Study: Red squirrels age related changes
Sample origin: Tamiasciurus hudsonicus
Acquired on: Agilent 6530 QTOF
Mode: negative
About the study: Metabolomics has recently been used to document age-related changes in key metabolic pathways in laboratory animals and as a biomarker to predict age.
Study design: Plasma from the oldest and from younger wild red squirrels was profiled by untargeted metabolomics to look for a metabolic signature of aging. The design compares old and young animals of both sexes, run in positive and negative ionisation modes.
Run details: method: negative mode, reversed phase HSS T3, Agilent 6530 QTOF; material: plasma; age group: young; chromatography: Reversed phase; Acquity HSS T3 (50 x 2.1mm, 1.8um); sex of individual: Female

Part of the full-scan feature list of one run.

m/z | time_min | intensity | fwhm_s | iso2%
728.430 | 22.83 | 1.9e3 | 4 | -
808.475 | 22.83 | 1.6e3 | 4 | -
231.932 | 22.83 | 1.6e3 | 4 | -
942.537 | 22.83 | 1.5e3 | 8 | -
794.482 | 22.83 | 1.5e3 | 6 | -
954.543 | 22.83 | 1.5e3 | 5 | -
483.291 | 22.83 | 1.2e3 | 4 | -
650.408 | 22.83 | 1.2e3 | 7 | -
121.904 | 22.83 | 1.2e3 | 2 | -
102.947 | 22.83 | 1.2e3 | 4 | -
796.485 | 22.83 | 1.1e3 | 5 | -
758.455 | 22.83 | 1.1e3 | 4 | -
960.539 | 22.83 | 1.0e3 | 5 | -
854.512 | 22.83 | 1.0e3 | 2 | -
972.533 | 22.83 | 1.0e3 | 5 | -
472.191 | 22.83 | 9.8e2 | 3 | -
532.220 | 22.83 | 8.7e2 | 3 | -
998.535 | 22.83 | 8.5e2 | 4 | -
936.575 | 22.84 | 3.0e3 | 8 | -
508.270 | 22.84 | 2.8e3 | 3 | -
129.936 | 22.84 | 2.5e3 | 4 | -
173.925 | 22.84 | 2.4e3 | 6 | -
704.439 | 22.84 | 1.6e3 | 4 | -
486.210 | 22.84 | 1.4e3 | 3 | -
776.468 | 22.84 | 1.4e3 | 4 | -
905.559 | 22.84 | 1.2e3 | 5 | -
159.946 | 22.84 | 1.2e3 | 4 | -
431.192 | 22.84 | 1.2e3 | 9 | -
838.512 | 22.84 | 1.1e3 | 7 | -
962.548 | 22.84 | 1.0e3 | 6 | -
351.254 | 22.84 | 9.4e2 | 2 | -
974.546 | 22.84 | 9.0e2 | 4 | -
299.257 | 22.85 | 2.4e3 | 3 | -
864.531 | 22.85 | 2.3e3 | 6 | -
924.531 | 22.85 | 1.9e3 | 4 | -
926.544 | 22.85 | 1.9e3 | 12 | -
901.550 | 22.85 | 1.2e3 | 8 | -
750.448 | 22.85 | 1.0e3 | 3 | -
398.229 | 22.85 | 9.2e2 | 4 | -
283.264 | 22.86 | 3.7e3 | 4 | -
